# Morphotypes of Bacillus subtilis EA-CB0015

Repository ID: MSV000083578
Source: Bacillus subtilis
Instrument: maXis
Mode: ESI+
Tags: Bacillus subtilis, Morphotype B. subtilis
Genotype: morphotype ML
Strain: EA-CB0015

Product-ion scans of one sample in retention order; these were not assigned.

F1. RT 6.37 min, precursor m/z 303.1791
171.016(100) / 155.022(27) / 172.013(16) / 237.098(14) / 221.102(12) / 137.009(10) / 153.004(8) / 173.010(8) / 156.020(6) / 157.001(6) / 157.018(6) / 284.295(4) / 165.974(3) / 203.095(3) / 154.004(3) / 300.992(3) / 121.016(3) / 172.989(3) / 106.091(3) / 122.012(3) / 222.100(3) / 183.984(2)

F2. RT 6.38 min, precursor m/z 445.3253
382.367(100) / 383.367(36) / 171.079(23) / 146.117(13) / 132.105(12) / 109.104(12) / 322.271(10) / 338.352(7) / 370.839(7) / 294.281(7) / 340.297(6) / 384.378(6) / 370.217(6) / 385.124(6) / 106.052(6) / 207.102(6) / 322.316(6) / 270.241(6) / 102.060(6) / 295.282(6) / 293.044(6) / 344.223(5)

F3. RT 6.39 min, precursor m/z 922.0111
922.016(100) / 301.137(16) / 302.139(6) / 543.270(4) / 137.054(3) / 504.330(3) / 789.988(3) / 266.887(3) / 546.026(3) / 631.789(3) / 639.233(3) / 381.152(3) / 211.093(3) / 198.967(3) / 348.004(3) / 120.081(2) / 884.144(2) / 238.094(2) / 115.093(2) / 425.223(2) / 620.218(2) / 351.419(2)

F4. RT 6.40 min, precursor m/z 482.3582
115.089(100) / 155.012(27) / 327.285(25) / 102.059(23) / 283.259(7) / 98.989(7) / 95.091(6) / 116.092(5) / 226.119(5) / 328.295(5) / 97.080(3) / 253.252(3) / 313.283(3) / 229.050(2) / 239.234(2) / 173.022(2)

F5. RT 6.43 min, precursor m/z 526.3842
115.090(100) / 282.276(50) / 102.059(44) / 226.116(26) / 250.123(11) / 265.247(9) / 116.091(8) / 247.243(7) / 385.312(6) / 177.165(6) / 227.124(6) / 195.000(6) / 256.244(5) / 283.276(5) / 97.081(5) / 181.104(5) / 271.085(5) / 235.104(5) / 130.057(5) / 111.121(4) / 209.113(4) / 384.303(4)

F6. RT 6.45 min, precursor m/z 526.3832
115.090(100) / 102.059(30) / 282.278(21) / 226.119(15) / 116.094(9) / 384.310(4) / 366.301(3) / 135.115(3) / 139.101(3) / 385.310(3) / 95.087(2) / 111.121(2) / 265.250(2)

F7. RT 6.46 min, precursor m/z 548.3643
548.365(100) / 137.070(21) / 163.114(20) / 434.288(5) / 164.113(4) / 138.069(4) / 248.102(4) / 434.270(4) / 152.041(3) / 134.073(3) / 109.067(3) / 374.215(3) / 163.009(3) / 225.024(3) / 425.200(3) / 290.107(3) / 308.134(3) / 276.096(3) / 197.057(3) / 161.070(3) / 194.038(2) / 265.092(2)

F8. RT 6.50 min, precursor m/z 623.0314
623.031(100) / 540.005(99) / 477.988(41) / 558.016(35) / 393.970(24) / 475.992(20) / 455.987(19) / 415.972(14) / 413.976(13) / 541.007(11) / 331.955(8) / 351.958(8) / 289.943(7) / 457.980(5) / 290.929(5) / 478.986(5) / 559.019(5) / 333.949(4) / 353.952(4) / 204.975(4) / 373.963(4) / 291.939(4)

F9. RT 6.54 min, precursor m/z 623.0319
623.032(100) / 540.007(98) / 477.990(39) / 558.017(33) / 455.988(23) / 393.970(23) / 475.993(22) / 415.972(16) / 413.976(15) / 331.955(15) / 541.009(11) / 457.983(7) / 289.945(7) / 351.961(7) / 287.950(6) / 395.963(6) / 478.990(5) / 559.019(5) / 416.959(4) / 291.938(4) / 353.954(4) / 373.962(4)

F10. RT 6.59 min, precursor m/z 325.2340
280.263(100) / 252.267(48) / 98.102(13) / 323.142(12) / 163.156(10) / 281.123(10) / 253.250(8)

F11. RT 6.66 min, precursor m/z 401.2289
340.354(100) / 341.358(25) / 384.383(8) / 401.226(8) / 102.096(6) / 385.382(3) / 296.330(2)

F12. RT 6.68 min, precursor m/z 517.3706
517.369(100) / 342.309(5) / 227.175(4) / 109.103(4) / 199.182(3) / 229.118(3) / 223.169(3) / 137.068(2) / 215.103(2) / 354.231(2) / 349.192(2) / 185.153(2) / 259.098(2) / 221.085(2) / 201.116(1) / 255.160(1) / 269.130(1) / 155.007(1) / 175.018(1) / 300.204(1) / 336.222(1) / 217.106(1)

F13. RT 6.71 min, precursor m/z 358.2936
120.068(100) / 102.059(65) / 340.355(24) / 106.090(14) / 109.105(8) / 356.352(7) / 121.073(7) / 123.118(6) / 340.284(6) / 294.279(5) / 95.090(4) / 341.364(4) / 102.097(4) / 296.337(4) / 314.339(3) / 97.106(2) / 103.061(2) / 341.284(2)

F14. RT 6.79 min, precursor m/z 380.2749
380.275(100) / 142.049(62) / 370.229(19) / 326.229(16) / 345.250(11) / 362.267(10) / 327.233(9) / 344.248(8) / 371.224(7) / 352.203(7) / 353.217(6) / 308.219(6) / 143.050(5) / 124.044(4) / 331.227(4) / 153.091(4) / 269.145(4) / 313.206(3) / 311.227(3) / 111.090(3) / 342.240(3) / 370.886(3)

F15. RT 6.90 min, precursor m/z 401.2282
401.226(100) / 129.023(31) / 340.362(27) / 372.248(24) / 253.143(19) / 157.015(14) / 106.054(12) / 148.064(11) / 133.979(10) / 373.257(8) / 399.299(7) / 191.009(6) / 190.052(6) / 338.339(6) / 340.248(5) / 95.088(5) / 167.111(5) / 173.075(5) / 139.006(5) / 209.078(5) / 339.346(5) / 123.119(4)

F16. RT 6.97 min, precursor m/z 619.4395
619.438(100) / 540.006(93) / 477.987(38) / 558.017(31) / 475.993(23) / 393.969(17) / 455.989(14) / 415.970(11) / 413.974(9) / 331.955(8) / 351.957(7) / 541.008(7) / 353.953(6) / 457.984(6) / 289.942(6) / 395.962(4) / 204.977(4) / 269.935(4) / 373.963(3) / 478.982(3) / 333.951(3) / 248.980(3)

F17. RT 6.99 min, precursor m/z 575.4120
575.411(100) / 300.289(15) / 219.175(8) / 305.214(2) / 460.375(1) / 301.292(1) / 259.164(1) / 507.285(1) / 256.266(1) / 259.953(1) / 112.047(1) / 266.096(1) / 267.136(1) / 364.974(1) / 395.213(1) / 393.204(1) / 507.228(1) / 173.009(1) / 212.240(1) / 98.923(1) / 210.947(1) / 293.132(1)

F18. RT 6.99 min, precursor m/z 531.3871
531.386(100) / 256.263(85) / 219.174(40) / 274.272(5) / 257.267(4) / 220.178(3) / 149.101(2) / 102.093(2) / 259.170(2)

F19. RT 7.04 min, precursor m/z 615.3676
133.104(100) / 147.083(39) / 134.108(18) / 171.103(14) / 109.068(9) / 105.071(8) / 149.103(7) / 507.267(7) / 127.078(6) / 153.095(6) / 508.270(5) / 219.098(5) / 523.223(5) / 283.089(4) / 447.249(4) / 200.060(4) / 245.069(4) / 132.106(3) / 250.180(3) / 281.001(3) / 110.074(3) / 111.084(3)

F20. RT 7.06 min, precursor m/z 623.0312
540.008(100) / 623.034(78) / 477.989(38) / 558.017(32) / 393.971(21) / 475.994(21) / 455.987(19) / 541.012(14) / 413.975(14) / 331.953(13) / 415.971(13) / 289.944(8) / 351.961(8) / 457.988(7) / 287.948(6) / 478.986(6) / 395.963(5) / 353.958(5) / 291.939(5) / 333.951(5) / 290.927(5) / 269.937(4)

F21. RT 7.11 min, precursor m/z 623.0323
540.006(100) / 623.031(86) / 477.989(39) / 558.017(33) / 393.970(23) / 475.992(20) / 455.985(18) / 413.975(16) / 331.953(13) / 415.972(13) / 541.009(10) / 351.962(6) / 457.983(6) / 353.958(6) / 289.941(5) / 287.946(5) / 329.959(4) / 269.936(4) / 333.952(4) / 311.948(4) / 290.926(4) / 309.951(3)

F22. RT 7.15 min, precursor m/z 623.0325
540.005(100) / 623.030(92) / 477.988(42) / 558.015(31) / 393.969(23) / 475.993(22) / 455.986(20) / 415.973(16) / 413.976(15) / 351.958(11) / 541.008(10) / 331.953(10) / 289.944(9) / 478.988(7) / 457.984(7) / 287.945(6) / 353.955(6) / 269.937(5) / 290.928(5) / 352.945(4) / 391.977(4) / 395.965(4)

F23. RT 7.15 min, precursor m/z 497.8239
199.182(100) / 227.175(92) / 201.124(66) / 310.202(57) / 328.189(52) / 229.119(38) / 181.158(32) / 441.276(29) / 342.202(27) / 282.205(25) / 183.113(18) / 215.101(18) / 245.186(17) / 296.196(16) / 102.057(15) / 213.166(15) / 311.200(15) / 300.216(15) / 442.272(15) / 423.301(14) / 395.267(12) / 130.054(12)

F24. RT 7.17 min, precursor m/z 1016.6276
1016.628(100) / 707.411(3) / 507.273(2) / 772.443(2) / 531.309(1) / 508.277(1) / 329.188(1) / 365.254(1) / 554.378(1) / 328.179(1) / 481.255(1) / 310.202(1) / 995.545(1) / 519.265(1) / 531.228(1) / 443.281(1) / 297.246(1) / 709.426(1) / 241.157(1) / 864.473(1) / 335.229(1) / 700.446(1)

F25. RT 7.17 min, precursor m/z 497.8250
199.180(100) / 227.175(75) / 310.198(59) / 328.190(48) / 181.160(43) / 201.121(43) / 185.168(35) / 441.295(34) / 213.165(32) / 342.198(32) / 423.277(27) / 441.264(27) / 282.202(22) / 245.183(21) / 395.265(20) / 243.138(19) / 343.198(18) / 229.116(18) / 267.242(15) / 300.188(14) / 228.176(14) / 253.225(13)

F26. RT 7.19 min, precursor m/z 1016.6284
1016.628(100) / 707.432(1) / 772.450(1) / 903.545(1) / 516.800(1)

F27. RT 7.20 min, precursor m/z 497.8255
227.176(100) / 199.180(87) / 201.124(77) / 310.200(71) / 328.207(57) / 328.189(54) / 181.160(52) / 441.272(41) / 229.119(40) / 342.202(27) / 102.059(27) / 215.104(23) / 282.207(21) / 245.184(19) / 228.178(19) / 329.199(19) / 213.159(18) / 185.166(18) / 183.114(18) / 395.278(17) / 311.205(16) / 163.150(16)

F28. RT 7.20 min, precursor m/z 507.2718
507.272(100) / 267.169(40) / 382.187(26) / 359.183(20) / 481.265(19) / 482.262(14) / 391.263(13) / 102.057(11) / 269.118(10) / 282.194(9) / 332.184(9) / 199.185(8) / 310.209(8) / 392.266(8) / 283.201(7) / 315.150(7) / 279.141(7) / 417.262(6) / 319.115(6) / 200.184(6) / 156.032(6) / 95.092(6)

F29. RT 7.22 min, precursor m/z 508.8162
507.268(100) / 256.266(10) / 283.257(10) / 111.117(5) / 267.172(5) / 382.193(4) / 468.269(4) / 366.227(4) / 149.138(4) / 280.896(4) / 181.050(4) / 414.188(3) / 479.237(3) / 299.000(3) / 341.304(3) / 311.202(3) / 371.804(3) / 291.010(3) / 310.191(3) / 455.282(3) / 481.257(3) / 230.153(3)

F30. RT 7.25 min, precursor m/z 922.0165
922.013(100) / 677.982(8) / 507.264(5) / 242.850(4) / 267.079(4) / 352.974(4) / 508.270(4) / 532.222(4) / 507.193(4) / 885.210(3) / 121.107(3) / 229.108(3) / 382.217(3) / 615.138(3) / 214.041(3) / 299.250(3) / 453.839(3) / 552.211(3) / 808.518(3)

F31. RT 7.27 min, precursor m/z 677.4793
677.483(100) / 537.489(3) / 507.264(2) / 375.136(2) / 220.179(2) / 137.060(2) / 406.790(2) / 197.079(2) / 509.442(2) / 396.871(2) / 538.467(2) / 350.263(1) / 349.176(1) / 123.129(1) / 397.120(1) / 219.125(1) / 252.064(1) / 180.074(1)

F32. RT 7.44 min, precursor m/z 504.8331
199.181(100) / 227.177(96) / 201.123(79) / 324.215(56) / 195.175(54) / 328.185(52) / 229.120(44) / 102.060(39) / 342.220(35) / 185.166(30) / 245.187(27) / 213.161(25) / 441.271(23) / 215.103(21) / 212.200(20) / 455.308(20) / 395.262(18) / 200.184(18) / 296.216(17) / 228.179(14) / 130.051(13) / 329.189(13)

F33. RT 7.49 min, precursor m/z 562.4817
284.295(100) / 219.174(77) / 562.483(47) / 285.298(19) / 302.305(9) / 220.180(6)

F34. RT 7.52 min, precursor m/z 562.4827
284.296(100) / 219.175(60) / 562.482(22) / 285.298(13) / 302.307(7) / 220.179(7) / 203.150(5) / 369.336(5) / 474.165(4) / 360.874(3) / 320.202(3) / 471.281(3) / 111.052(3) / 451.227(3) / 284.245(3) / 221.176(3) / 286.289(3) / 195.992(3) / 269.036(3) / 303.193(3) / 267.104(3)

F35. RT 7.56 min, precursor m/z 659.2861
659.286(100) / 267.117(8) / 323.188(6) / 415.183(4) / 285.134(3) / 324.187(2) / 547.406(2) / 527.296(2) / 203.051(2) / 471.231(2) / 159.083(2) / 429.095(2) / 209.079(2) / 381.277(2) / 167.070(2) / 291.135(2) / 528.303(2) / 527.219(2) / 253.109(2) / 459.330(2) / 217.198(1) / 527.178(1)

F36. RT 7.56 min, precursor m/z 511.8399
199.180(100) / 227.179(75) / 201.125(58) / 229.120(43) / 342.206(31) / 338.234(30) / 195.176(22) / 328.183(19) / 324.213(19) / 455.294(17) / 209.186(16) / 226.215(15) / 356.237(15) / 95.092(14) / 102.060(13) / 183.116(13) / 213.157(13) / 360.210(11) / 357.301(10) / 283.260(10) / 202.124(10) / 267.241(10)

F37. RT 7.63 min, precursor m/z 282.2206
282.220(100) / 134.099(69) / 211.135(16) / 210.127(9) / 135.101(7) / 212.136(2) / 170.100(2)

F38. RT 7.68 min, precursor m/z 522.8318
133.103(100) / 149.098(62) / 209.076(35) / 207.079(29) / 150.099(23) / 521.289(22) / 299.062(9) / 495.845(8) / 193.084(8) / 111.085(7) / 125.099(7) / 147.084(7) / 134.107(7) / 255.174(6) / 349.183(6) / 131.076(6) / 191.062(6) / 133.168(6) / 223.992(6) / 229.075(6) / 134.084(6) / 354.131(6)

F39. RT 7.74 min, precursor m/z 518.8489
199.181(100) / 227.175(82) / 342.200(48) / 338.233(43) / 201.123(35) / 229.118(34) / 455.285(24) / 226.217(19) / 343.208(16) / 356.242(16) / 228.185(16) / 209.191(14) / 245.183(13) / 427.296(12) / 285.143(11) / 102.060(11) / 170.121(11) / 469.328(11) / 297.185(10) / 296.197(9) / 451.313(9) / 409.282(9)

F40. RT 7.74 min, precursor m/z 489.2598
489.258(100) / 341.168(11) / 342.174(3) / 285.106(1) / 99.034(1) / 267.124(1) / 416.345(1) / 487.356(1) / 191.040(1) / 183.098(1) / 210.123(1) / 354.808(1) / 341.107(1) / 486.283(1) / 417.354(1) / 201.207(1) / 352.219(1) / 134.106(1) / 343.064(1) / 294.084(1) / 295.935(1) / 424.055(1)

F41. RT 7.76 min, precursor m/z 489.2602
489.260(100) / 341.172(14) / 183.094(8) / 184.096(3) / 285.114(2) / 149.096(2) / 175.117(1) / 267.174(1) / 123.085(1) / 139.024(1) / 257.279(1) / 376.792(1) / 487.344(1) / 486.466(1) / 416.345(1) / 107.055(1) / 377.422(1) / 379.104(1) / 292.233(1) / 335.306(1) / 166.063(1)

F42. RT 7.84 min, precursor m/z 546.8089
133.104(100) / 153.095(53) / 134.108(41) / 483.207(41) / 511.197(38) / 132.103(37) / 213.149(36) / 149.099(35) / 425.199(28) / 171.105(24) / 169.088(20) / 497.188(20) / 229.127(18) / 245.194(18) / 145.087(18) / 386.082(18) / 482.207(16) / 485.202(16) / 389.229(16) / 497.152(16) / 494.005(15) / 513.200(15)

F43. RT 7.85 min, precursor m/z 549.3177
549.318(100) / 483.201(8) / 102.053(7) / 132.105(7) / 340.150(6) / 382.183(6) / 425.204(6) / 465.203(5) / 485.198(5) / 546.838(5) / 499.181(5) / 223.198(5) / 497.195(5) / 255.049(5) / 344.157(5) / 172.129(4) / 199.169(4) / 469.179(4) / 341.151(4) / 282.244(4) / 357.125(4) / 372.122(4)

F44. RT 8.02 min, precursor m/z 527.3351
133.104(100) / 227.177(22) / 199.179(17) / 201.125(16) / 105.074(12) / 153.093(8) / 134.107(8) / 229.121(7) / 342.206(7) / 147.081(7) / 328.192(7) / 384.273(7) / 185.166(6) / 441.273(6) / 215.105(5) / 366.251(5) / 149.096(5) / 245.184(4) / 213.160(4) / 297.178(4) / 396.249(4) / 267.248(3)

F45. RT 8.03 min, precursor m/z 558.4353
256.263(100) / 558.434(35) / 257.266(17) / 102.095(2)

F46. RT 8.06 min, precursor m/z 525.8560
133.103(100) / 199.180(15) / 105.074(12) / 227.174(11) / 147.083(9) / 213.158(8) / 127.078(7) / 442.262(6) / 102.059(6) / 153.096(6) / 328.187(5) / 342.195(5) / 201.126(5) / 366.261(5) / 215.100(5) / 229.124(5) / 245.190(5) / 132.109(4) / 170.119(4) / 171.100(3) / 384.279(3) / 163.153(3)

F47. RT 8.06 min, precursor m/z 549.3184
549.319(100) / 401.227(17) / 109.106(5) / 122.108(4) / 315.157(3) / 494.000(3) / 402.209(3) / 275.124(3) / 316.127(3) / 511.819(3) / 165.161(3) / 121.106(3) / 123.043(3) / 124.119(3) / 185.083(3) / 257.059(3) / 242.061(3) / 485.217(3) / 540.404(3) / 125.075(3) / 189.055(3) / 385.176(3)

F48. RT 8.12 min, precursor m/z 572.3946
133.103(100) / 153.093(34) / 171.100(19) / 213.149(18) / 127.079(17) / 149.100(17) / 134.108(14) / 147.077(9) / 153.126(8) / 231.163(8) / 318.300(7) / 168.976(6) / 97.072(6) / 197.127(6) / 129.074(5) / 103.066(5) / 148.091(5) / 232.163(5) / 99.047(5) / 229.138(5) / 115.122(5) / 129.094(5)

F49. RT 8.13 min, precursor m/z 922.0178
922.023(100) / 549.323(26) / 395.200(7) / 223.091(6) / 384.741(6) / 171.143(5) / 546.627(5) / 394.154(5) / 394.247(5) / 550.325(5) / 247.202(5) / 573.178(5) / 393.050(5) / 551.310(5) / 699.897(5) / 786.402(5) / 396.187(4) / 850.643(4)

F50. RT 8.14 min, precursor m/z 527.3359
133.103(100) / 105.073(15) / 134.108(10) / 147.083(9) / 111.084(3) / 104.067(3) / 106.079(3) / 153.093(3) / 127.078(2) / 149.099(2)

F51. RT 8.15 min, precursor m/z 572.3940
133.104(100) / 153.091(27) / 127.076(19) / 171.109(14) / 111.084(12) / 149.099(12) / 134.105(11) / 125.099(7) / 101.045(6) / 104.065(6) / 103.048(6) / 95.092(5) / 123.118(5) / 136.063(4) / 257.169(4) / 217.151(4) / 173.120(4) / 143.074(4) / 177.137(4) / 150.099(4) / 123.957(4) / 142.099(4)

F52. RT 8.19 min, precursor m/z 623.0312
540.006(100) / 623.032(90) / 477.988(38) / 558.019(32) / 475.993(27) / 393.970(25) / 455.986(22) / 413.975(18) / 415.971(16) / 541.012(13) / 331.954(12) / 351.958(11) / 457.979(7) / 289.941(7) / 287.945(6) / 353.952(6) / 352.946(5) / 290.927(5) / 391.974(5) / 373.964(4) / 559.019(4) / 478.980(4)

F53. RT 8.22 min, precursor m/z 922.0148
922.013(100) / 549.323(17) / 551.312(5) / 397.184(4) / 151.080(4) / 329.247(4) / 549.276(4) / 251.132(4) / 105.055(4) / 231.074(3) / 122.107(3) / 160.132(3) / 789.996(3) / 435.201(3) / 310.293(3) / 395.206(3) / 531.268(3) / 550.308(3) / 323.145(3) / 120.080(3) / 305.241(3) / 306.272(3)

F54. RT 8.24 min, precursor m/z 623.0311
540.006(100) / 623.033(95) / 477.988(34) / 558.016(32) / 475.995(22) / 455.988(20) / 393.969(19) / 413.974(15) / 415.973(14) / 331.954(11) / 541.010(11) / 289.944(8) / 457.983(7) / 351.959(7) / 395.967(5) / 290.929(5) / 353.955(5) / 329.956(5) / 287.945(5) / 373.967(4) / 478.988(4) / 352.945(4)

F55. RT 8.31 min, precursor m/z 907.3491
907.352(100) / 886.364(2) / 887.377(2) / 119.090(1) / 768.286(1) / 515.199(1) / 808.317(1) / 767.298(1) / 888.377(1) / 769.299(1) / 885.374(1) / 690.243(1)

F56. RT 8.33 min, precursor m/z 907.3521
907.353(100) / 515.204(2) / 886.369(1) / 887.376(1) / 119.087(1) / 808.328(1) / 689.256(1) / 516.187(1) / 568.523(1) / 768.291(1) / 730.279(1) / 885.350(1) / 903.573(1)

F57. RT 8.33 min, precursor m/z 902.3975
119.089(100) / 885.368(80) / 886.368(70) / 767.295(58) / 649.219(38) / 807.323(28) / 768.297(24) / 195.006(21) / 455.095(19) / 769.307(18) / 689.230(17) / 690.243(16) / 808.326(14) / 377.048(12) / 495.127(11) / 886.295(10) / 887.382(10) / 299.945(10) / 382.147(9) / 691.244(8) / 416.165(8) / 729.277(8)

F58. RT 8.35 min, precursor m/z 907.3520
399.733(100) / 237.111(78) / 223.102(72) / 549.477(70) / 259.166(68) / 322.908(68) / 184.889(67) / 401.277(67) / 443.169(65) / 164.910(64) / 281.047(64) / 523.452(64) / 270.848(62) / 721.053(61) / 151.055(60) / 300.936(60) / 462.259(60) / 140.070(58) / 361.236(58) / 905.720(58) / 196.135(55) / 285.813(54)

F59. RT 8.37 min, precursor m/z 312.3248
312.324(100) / 102.098(10) / 116.108(4) / 200.195(3) / 269.308(2) / 149.135(2) / 215.222(2) / 268.287(2) / 242.247(2) / 128.112(2) / 231.124(2) / 97.100(2) / 123.085(2) / 284.302(2) / 193.004(2) / 144.139(2) / 152.863(2) / 212.139(2)

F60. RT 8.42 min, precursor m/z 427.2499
232.996(100) / 247.012(100) / 229.003(90) / 197.014(70) / 213.007(68) / 214.986(53) / 427.250(43) / 198.992(42) / 217.001(39) / 265.072(38) / 281.070(37) / 231.017(35) / 179.003(20) / 194.996(20) / 248.998(17) / 248.013(16) / 230.001(16) / 214.010(16) / 198.015(13) / 299.081(13) / 182.997(12) / 180.984(11)
